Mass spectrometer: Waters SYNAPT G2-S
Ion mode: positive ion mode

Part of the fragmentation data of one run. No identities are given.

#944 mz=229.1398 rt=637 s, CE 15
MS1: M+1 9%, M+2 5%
# Abundant
117.148 / 229.141 / 172.082 / 201.048 / 107.058 / 124.085 / 132.057 / 142.888 / 159.103 / 189.123 / 132.079 / 185.069 / 201.035 / 174.130

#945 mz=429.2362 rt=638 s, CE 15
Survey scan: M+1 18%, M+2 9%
# Abundant
410.249 / 312.295 / 158.965 / 414.501 / 226.949 / 184.977

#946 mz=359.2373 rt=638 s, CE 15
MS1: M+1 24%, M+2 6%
# Abundant
359.239
# Less abundant
313.199 / 326.836 / 349.670
# Low abundance
317.150

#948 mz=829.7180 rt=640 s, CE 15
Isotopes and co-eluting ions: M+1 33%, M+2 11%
# Abundant
829.721
# Less abundant
345.332 / 591.302 / 180.974 / 103.100 / 552.682 / 332.757 / 622.608 / 780.565 / 453.749 / 479.840 / 327.774 / 496.538 / 122.958

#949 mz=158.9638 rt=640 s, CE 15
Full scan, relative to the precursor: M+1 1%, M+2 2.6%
# Abundant
145.661 / 117.059 / 115.053 / 144.385 / 156.796 / 146.072 / 136.774

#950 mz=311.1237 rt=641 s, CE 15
# Abundant
200.197 / 181.872 / 308.026 / 279.127 / 196.997 / 150.997 / 245.802 / 278.205 / 193.083 / 252.763 / 222.905 / 271.090 / 177.036 / 127.928

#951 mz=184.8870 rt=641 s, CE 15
# Abundant
121.075 / 105.043 / 147.081 / 167.069

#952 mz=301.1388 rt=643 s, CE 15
# Abundant
220.181 / 152.036 / 173.108 / 241.093 / 263.185 / 205.175 / 184.888 / 163.083 / 198.128 / 206.156 / 212.233

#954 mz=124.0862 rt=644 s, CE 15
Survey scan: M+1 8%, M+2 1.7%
# Abundant
110.926 / 124.085

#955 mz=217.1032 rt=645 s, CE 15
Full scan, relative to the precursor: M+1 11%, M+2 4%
# Abundant
191.117 / 132.968 / 148.137 / 168.992 / 203.831 / 217.101 / 107.059 / 179.217 / 176.029 / 206.191

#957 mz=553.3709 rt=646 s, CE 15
# Abundant
283.269 / 375.757 / 185.888 / 403.058 / 553.366 / 281.069 / 144.112 / 416.274 / 512.285 / 450.033 / 497.271 / 270.297
# Less abundant
533.095 / 385.988

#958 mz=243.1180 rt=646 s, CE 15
# Abundant
124.086 / 144.078 / 228.125 / 175.107 / 229.124 / 155.085 / 142.993
# Less abundant
143.059 / 193.115

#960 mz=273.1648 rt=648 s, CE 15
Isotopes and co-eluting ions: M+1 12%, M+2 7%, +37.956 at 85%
# Abundant
273.164 / 120.056 / 159.101 / 190.104 / 209.252 / 106.998 / 181.188 / 140.929 / 145.845 / 108.854 / 185.194 / 124.846 / 214.837 / 125.082

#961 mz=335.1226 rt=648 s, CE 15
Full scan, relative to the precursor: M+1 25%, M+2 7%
# Abundant
322.798 / 289.797 / 158.052 / 333.367 / 199.029 / 185.885 / 210.222 / 285.281 / 317.242

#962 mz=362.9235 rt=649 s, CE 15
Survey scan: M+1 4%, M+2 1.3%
# Abundant
269.957 / 238.015 / 321.131 / 161.019 / 312.695 / 263.819 / 294.969 / 282.312 / 311.228 / 306.788

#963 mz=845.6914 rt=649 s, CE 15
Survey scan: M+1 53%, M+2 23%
# Abundant
845.685 / 767.945 / 320.866 / 603.538 / 609.897 / 752.496 / 469.469 / 754.407 / 542.100 / 608.775 / 226.948 / 216.918 / 838.200 / 787.104

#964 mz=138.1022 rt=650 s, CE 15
# Abundant
113.225 / 123.089

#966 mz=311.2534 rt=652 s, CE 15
# Abundant
249.823 / 156.073 / 184.890 / 115.055 / 250.895 / 291.962 / 106.027 / 145.089 / 135.092 / 311.257 / 254.057
# Less abundant
261.082 / 182.151 / 238.149

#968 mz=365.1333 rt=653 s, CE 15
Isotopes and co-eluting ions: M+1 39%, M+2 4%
# Abundant
365.131 / 170.959 / 241.060 / 256.092 / 293.075 / 161.095 / 325.978 / 180.074

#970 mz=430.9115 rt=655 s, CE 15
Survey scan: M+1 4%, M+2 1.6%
# Abundant
158.962 / 415.173 / 161.020 / 418.000 / 411.982
# Less abundant
296.905 / 226.951 / 249.047 / 170.963

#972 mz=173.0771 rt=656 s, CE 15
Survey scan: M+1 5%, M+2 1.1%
# Abundant
159.101 / 105.097 / 118.064 / 136.862 / 112.050 / 104.000 / 117.052 / 115.901 / 164.936 / 170.993 / 158.098 / 159.139 / 106.072 / 170.020

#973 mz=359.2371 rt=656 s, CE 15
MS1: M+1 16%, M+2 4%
# Abundant
359.241
# Less abundant
224.027 / 346.845 / 342.774 / 277.147 / 328.949 / 313.199 / 328.148 / 230.277 / 281.039 / 184.885 / 304.346 / 215.114 / 331.349

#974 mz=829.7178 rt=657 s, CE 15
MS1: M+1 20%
# Abundant
829.716
# Low abundance
573.485 / 822.989 / 532.343 / 551.498 / 723.145 / 424.789 / 458.554 / 627.668 / 308.828 / 537.484 / 557.007 / 774.457 / 226.953

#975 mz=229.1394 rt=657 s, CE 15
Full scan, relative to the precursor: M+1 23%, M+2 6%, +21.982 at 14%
# Abundant
106.065 / 174.125 / 130.067 / 173.084 / 197.041

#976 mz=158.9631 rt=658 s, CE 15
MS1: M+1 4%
# Abundant
143.069 / 107.936 / 142.064 / 147.082

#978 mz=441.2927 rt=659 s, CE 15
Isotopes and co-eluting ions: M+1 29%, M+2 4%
# Abundant
441.294 / 315.977 / 422.101 / 428.053 / 189.793 / 397.377 / 375.339 / 413.988 / 203.828 / 346.153 / 370.875 / 108.089 / 203.013 / 368.914

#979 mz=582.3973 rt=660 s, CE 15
# Abundant
582.394
# Less abundant
343.290 / 304.684 / 536.490 / 171.001 / 401.343 / 576.560 / 106.949 / 184.893 / 226.949 / 314.353 / 325.263 / 432.478 / 242.847

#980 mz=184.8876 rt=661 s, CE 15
# Abundant
156.080 / 143.075 / 159.089

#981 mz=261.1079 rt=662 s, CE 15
# Abundant
144.082 / 135.092 / 161.082 / 175.122 / 155.056 / 162.121 / 245.103

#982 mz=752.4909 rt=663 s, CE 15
# Abundant
344.135 / 639.766 / 648.561 / 686.440 / 344.890 / 335.129 / 371.233 / 618.687 / 752.482 / 216.918 / 376.867 / 242.928 / 184.888 / 389.412

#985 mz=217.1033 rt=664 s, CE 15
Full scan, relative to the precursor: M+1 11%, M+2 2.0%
# Abundant
158.061 / 160.086 / 177.134 / 204.081 / 183.109 / 201.042 / 133.173 / 185.855 / 146.093 / 147.088 / 158.100

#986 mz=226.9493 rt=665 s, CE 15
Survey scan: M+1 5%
# Abundant
152.867 / 148.084 / 172.115
# Less abundant
183.870 / 184.109 / 132.079 / 172.993 / 134.096 / 146.094 / 149.080 / 158.070

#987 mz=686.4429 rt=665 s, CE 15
# Abundant
540.111 / 667.648 / 658.071 / 415.276 / 435.187 / 602.969 / 231.993 / 344.012 / 594.924 / 411.801 / 405.223 / 535.266 / 458.199 / 438.815

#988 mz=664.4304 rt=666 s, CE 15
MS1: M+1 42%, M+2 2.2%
# Abundant
664.436
# Less abundant
614.189 / 430.425 / 573.191 / 640.300 / 370.972 / 319.004 / 312.299 / 344.869 / 259.911 / 569.894 / 543.427 / 590.933 / 158.034

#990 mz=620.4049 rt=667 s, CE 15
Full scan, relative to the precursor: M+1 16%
# Abundant
620.403
# Less abundant
424.304 / 496.995 / 589.972 / 324.067 / 540.532 / 572.096
# Low abundance
296.894 / 440.322 / 564.781 / 453.358 / 612.379 / 455.192 / 489.332

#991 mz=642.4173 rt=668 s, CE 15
# Abundant
176.081 / 642.425 / 606.387 / 322.033 / 558.499 / 597.139 / 466.164 / 340.370 / 348.976 / 416.939 / 612.824 / 555.876 / 568.496 / 226.947

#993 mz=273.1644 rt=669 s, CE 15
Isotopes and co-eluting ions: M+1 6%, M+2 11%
# Abundant
273.162 / 158.096 / 124.085 / 125.093

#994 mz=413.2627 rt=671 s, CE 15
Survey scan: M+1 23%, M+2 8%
# Abundant
167.004 / 371.259 / 289.938 / 301.142 / 189.019 / 147.001 / 413.261 / 145.099

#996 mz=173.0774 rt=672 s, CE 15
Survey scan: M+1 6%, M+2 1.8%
# Abundant
136.100 / 117.056 / 160.085 / 131.064 / 170.099 / 134.068 / 104.982 / 133.110 / 158.070 / 108.849 / 125.865
# Less abundant
115.873 / 127.071 / 138.112

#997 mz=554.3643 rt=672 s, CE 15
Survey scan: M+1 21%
# Abundant
554.364
# Less abundant
385.663 / 387.869 / 439.258 / 184.887 / 519.611 / 497.714
# Low abundance
529.417 / 380.841 / 457.832 / 241.752 / 379.179 / 426.272 / 442.789

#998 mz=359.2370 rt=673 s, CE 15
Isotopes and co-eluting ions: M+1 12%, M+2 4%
# Abundant
359.236
# Less abundant
175.164 / 300.786 / 161.017 / 233.101 / 191.165 / 222.211 / 261.113 / 291.074 / 343.423
# Low abundance
172.105 / 185.850 / 307.157 / 329.168

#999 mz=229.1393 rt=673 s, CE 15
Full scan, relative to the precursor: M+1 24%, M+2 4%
# Abundant
135.092 / 187.117 / 229.141 / 149.083 / 212.089 / 144.077
# Less abundant
161.038

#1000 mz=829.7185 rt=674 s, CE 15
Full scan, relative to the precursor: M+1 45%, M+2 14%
# Abundant
829.724
# Less abundant
716.392 / 461.397 / 573.476 / 603.725 / 203.061 / 546.455 / 552.509 / 617.846 / 737.337 / 587.490 / 589.585 / 565.520 / 605.597

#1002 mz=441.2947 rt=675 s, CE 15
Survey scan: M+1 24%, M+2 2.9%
# Abundant
327.161 / 288.994 / 342.809 / 343.698 / 441.293 / 408.138 / 305.201 / 312.712 / 330.675 / 299.740 / 153.860 / 343.163 / 366.999 / 132.000

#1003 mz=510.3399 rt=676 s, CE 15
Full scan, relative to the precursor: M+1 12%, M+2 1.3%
# Abundant
510.347 / 439.004 / 315.155
# Less abundant
271.866 / 443.203 / 402.182 / 315.063 / 416.768 / 410.817 / 469.891 / 457.018 / 277.835 / 438.035 / 340.964

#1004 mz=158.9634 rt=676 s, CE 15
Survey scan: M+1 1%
# Abundant
122.073 / 133.077 / 143.071

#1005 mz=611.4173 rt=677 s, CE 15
# Abundant
611.416 / 257.304 / 532.888
# Less abundant
600.679 / 112.881 / 364.355 / 158.966 / 341.029 / 501.181 / 349.954 / 357.058 / 441.476 / 462.264 / 336.265

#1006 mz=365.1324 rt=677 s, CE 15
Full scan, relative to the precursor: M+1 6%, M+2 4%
# Abundant
323.347 / 222.911 / 307.125 / 315.121 / 243.094 / 297.102 / 365.133

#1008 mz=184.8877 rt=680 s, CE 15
# Abundant
145.052 / 161.081

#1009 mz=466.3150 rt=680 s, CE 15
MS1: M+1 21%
# Abundant
140.067 / 428.288 / 430.253 / 389.186 / 279.131 / 282.065 / 358.124 / 189.053 / 185.888 / 184.891

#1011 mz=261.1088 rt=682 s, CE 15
# Abundant
135.092 / 137.078 / 186.866 / 110.041 / 216.150 / 128.955 / 202.094

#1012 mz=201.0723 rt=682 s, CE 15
# Abundant
107.051 / 186.104 / 145.088

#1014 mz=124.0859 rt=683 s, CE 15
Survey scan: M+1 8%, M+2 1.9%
# Abundant
124.085
# Less abundant
112.872 / 114.032 / 116.969 / 119.073 / 119.983

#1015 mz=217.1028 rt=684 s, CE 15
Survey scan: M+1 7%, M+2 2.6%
# Abundant
217.103 / 161.108 / 151.111 / 133.090 / 190.068

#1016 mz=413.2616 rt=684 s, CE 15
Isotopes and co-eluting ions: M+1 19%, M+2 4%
# Abundant
413.258 / 300.296 / 179.958 / 229.235 / 147.083 / 361.150 / 192.025 / 286.860 / 236.970 / 274.922 / 324.201 / 204.061

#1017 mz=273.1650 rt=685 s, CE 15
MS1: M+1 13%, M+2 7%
# Abundant
211.099 / 168.050 / 267.928 / 273.165 / 172.064 / 183.078 / 157.057 / 199.031

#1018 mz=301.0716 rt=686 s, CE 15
# Abundant
101.664 / 186.103

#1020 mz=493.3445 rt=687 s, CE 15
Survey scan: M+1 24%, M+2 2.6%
# Abundant
493.346 / 445.309 / 477.677 / 328.255 / 224.860 / 433.146 / 182.813 / 468.258 / 393.332 / 456.318 / 278.704 / 121.111 / 349.232 / 469.468

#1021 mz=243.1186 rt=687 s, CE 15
# Abundant
188.121 / 173.110 / 132.069 / 103.012 / 130.031 / 238.021
# Less abundant
192.000

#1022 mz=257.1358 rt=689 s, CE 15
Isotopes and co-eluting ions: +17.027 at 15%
# Abundant
196.068 / 106.065 / 188.115 / 216.134 / 130.066 / 175.096 / 182.069 / 186.135 / 220.784
# Less abundant
230.117 / 197.103

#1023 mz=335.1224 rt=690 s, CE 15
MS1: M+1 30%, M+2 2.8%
# Abundant
134.094 / 213.106 / 186.087 / 224.142 / 267.053 / 196.084 / 184.888 / 317.155

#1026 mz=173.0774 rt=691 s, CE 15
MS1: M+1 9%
# Abundant
160.089 / 108.927 / 137.096 / 144.081 / 148.129 / 132.878 / 155.859 / 168.899 / 134.853 / 148.084 / 124.039 / 145.090 / 142.065 / 128.173

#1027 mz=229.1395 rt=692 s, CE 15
# Abundant
104.050 / 107.060 / 148.082 / 156.080 / 119.059 / 214.094 / 115.054 / 102.870 / 187.116 / 214.133 / 112.068 / 171.059 / 189.116 / 105.073

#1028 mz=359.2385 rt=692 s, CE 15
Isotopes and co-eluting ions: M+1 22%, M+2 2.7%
# Abundant
359.240
# Less abundant
163.096 / 133.099 / 273.066 / 165.206 / 326.966 / 243.061
# Low abundance
297.159 / 216.750 / 322.315

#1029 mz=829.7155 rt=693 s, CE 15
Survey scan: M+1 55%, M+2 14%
# Abundant
829.715
# Less abundant
559.474 / 456.907 / 602.520 / 551.515 / 573.473 / 221.229 / 537.486
# Low abundance
573.485 / 665.538 / 551.492 / 706.975 / 648.013 / 352.900

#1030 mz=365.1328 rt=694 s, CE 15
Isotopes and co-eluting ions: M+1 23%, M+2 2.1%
# Abundant
160.120 / 165.103 / 343.269 / 134.057 / 200.111 / 163.031 / 339.897 / 195.995 / 315.259 / 134.084 / 159.210 / 173.978

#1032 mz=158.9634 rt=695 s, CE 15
# Abundant
148.992 / 128.042 / 130.051 / 142.961 / 121.013 / 144.076 / 146.082 / 121.072 / 122.930 / 154.055 / 102.092 / 120.062 / 121.024

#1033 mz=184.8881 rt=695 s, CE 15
# Abundant
126.087 / 165.865 / 168.181 / 155.084

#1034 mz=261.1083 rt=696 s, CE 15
# Abundant
192.988 / 163.093 / 162.065
# Less abundant
167.070

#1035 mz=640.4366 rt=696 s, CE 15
# Abundant
640.433 / 640.446
# Less abundant
498.585 / 158.963 / 131.130 / 605.526 / 594.812 / 301.209 / 385.259 / 106.951 / 352.889 / 388.844 / 397.172 / 612.468

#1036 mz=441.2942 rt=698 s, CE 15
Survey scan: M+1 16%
# Abundant
441.288 / 170.961 / 224.035 / 315.157 / 189.012

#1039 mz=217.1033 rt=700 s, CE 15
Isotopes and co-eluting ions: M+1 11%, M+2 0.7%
# Abundant
105.068 / 161.094 / 190.952 / 176.117 / 147.904 / 125.832 / 109.987

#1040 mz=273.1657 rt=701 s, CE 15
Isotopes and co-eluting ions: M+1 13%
# Abundant
273.169 / 120.080 / 204.101 / 124.088 / 203.052 / 216.171
# Less abundant
262.095 / 230.143

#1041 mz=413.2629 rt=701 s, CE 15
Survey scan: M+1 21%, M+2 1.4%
# Abundant
413.261 / 322.863
# Less abundant
302.142 / 160.111 / 164.011 / 204.084 / 175.952 / 375.378

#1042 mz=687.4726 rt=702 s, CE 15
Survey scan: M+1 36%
# Abundant
546.816 / 507.826 / 384.943 / 662.913 / 279.188 / 517.381 / 687.480 / 465.281 / 556.837 / 559.429 / 647.425 / 616.262 / 408.964 / 608.934

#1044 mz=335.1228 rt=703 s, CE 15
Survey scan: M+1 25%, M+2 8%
# Abundant
294.342 / 254.137 / 142.053 / 295.688 / 109.854 / 288.865 / 313.068 / 234.883 / 305.043 / 333.148 / 270.801 / 132.079 / 284.772 / 213.083

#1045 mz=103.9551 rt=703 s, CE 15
# Abundant
103.357

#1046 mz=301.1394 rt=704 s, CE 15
# Abundant
257.093 / 204.137 / 173.097 / 255.152 / 119.052 / 149.024 / 175.133 / 209.787 / 188.987 / 258.183 / 260.248

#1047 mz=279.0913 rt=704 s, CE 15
# Abundant
139.092 / 279.088 / 201.039 / 131.934 / 201.047 / 240.270 / 202.049 / 184.888 / 171.088 / 173.049
# Less abundant
220.112

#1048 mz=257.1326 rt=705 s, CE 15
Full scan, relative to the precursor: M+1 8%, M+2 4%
# Abundant
226.156 / 135.082 / 178.067 / 102.030 / 118.049 / 171.105 / 174.102 / 238.204

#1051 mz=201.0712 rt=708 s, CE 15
# Abundant
132.044 / 145.073 / 169.086 / 187.085 / 119.014 / 170.094 / 159.090 / 157.090 / 160.085 / 174.106 / 136.087

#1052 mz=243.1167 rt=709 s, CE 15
# Abundant
157.819 / 188.117 / 134.069 / 161.106 / 118.064 / 187.087 / 131.074 / 160.087 / 196.133

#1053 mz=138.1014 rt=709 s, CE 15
# Abundant
108.080 / 138.102

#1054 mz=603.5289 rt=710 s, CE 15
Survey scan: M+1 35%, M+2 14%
# Abundant
109.100 / 603.525 / 247.238 / 563.391 / 453.173 / 328.850 / 523.359 / 250.862 / 409.030

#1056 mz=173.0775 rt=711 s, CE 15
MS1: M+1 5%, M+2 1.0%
# Abundant
132.078 / 158.171 / 102.110 / 125.013 / 129.967 / 145.181 / 169.991 / 135.088 / 136.054 / 128.160 / 114.924 / 154.023 / 162.050 / 163.166

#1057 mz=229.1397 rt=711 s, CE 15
# Abundant
148.086 / 107.060 / 160.100 / 155.101 / 167.072 / 132.079 / 103.096 / 174.131 / 144.078 / 181.074 / 190.122 / 136.075 / 195.071 / 157.074

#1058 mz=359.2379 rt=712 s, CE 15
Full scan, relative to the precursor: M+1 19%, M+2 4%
# Abundant
359.237
# Less abundant
250.087 / 275.978 / 276.178 / 287.220 / 320.175 / 321.198 / 344.225
# Low abundance
316.228 / 268.298 / 344.337 / 260.160 / 134.094 / 203.007

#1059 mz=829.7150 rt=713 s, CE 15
# Abundant
829.716
# Less abundant
511.581 / 573.483 / 565.512 / 357.177 / 510.466 / 554.107 / 226.946 / 537.483 / 502.521 / 699.396
# Low abundance
765.887 / 827.691 / 566.523

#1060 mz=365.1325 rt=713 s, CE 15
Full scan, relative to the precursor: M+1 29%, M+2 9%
# Abundant
113.032 / 365.132 / 294.281 / 325.087 / 243.107
# Less abundant
172.906 / 297.005 / 226.136 / 304.674 / 358.987

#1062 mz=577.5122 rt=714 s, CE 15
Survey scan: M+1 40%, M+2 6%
# Abundant
577.509 / 417.798 / 453.461 / 558.138 / 331.194 / 506.400 / 572.121 / 355.713 / 354.650 / 265.897 / 302.711 / 388.030 / 378.673 / 147.908

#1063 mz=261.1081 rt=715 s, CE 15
# Abundant
207.811 / 247.131 / 121.087 / 156.081 / 256.120 / 198.246 / 249.764 / 137.106 / 138.102 / 221.129
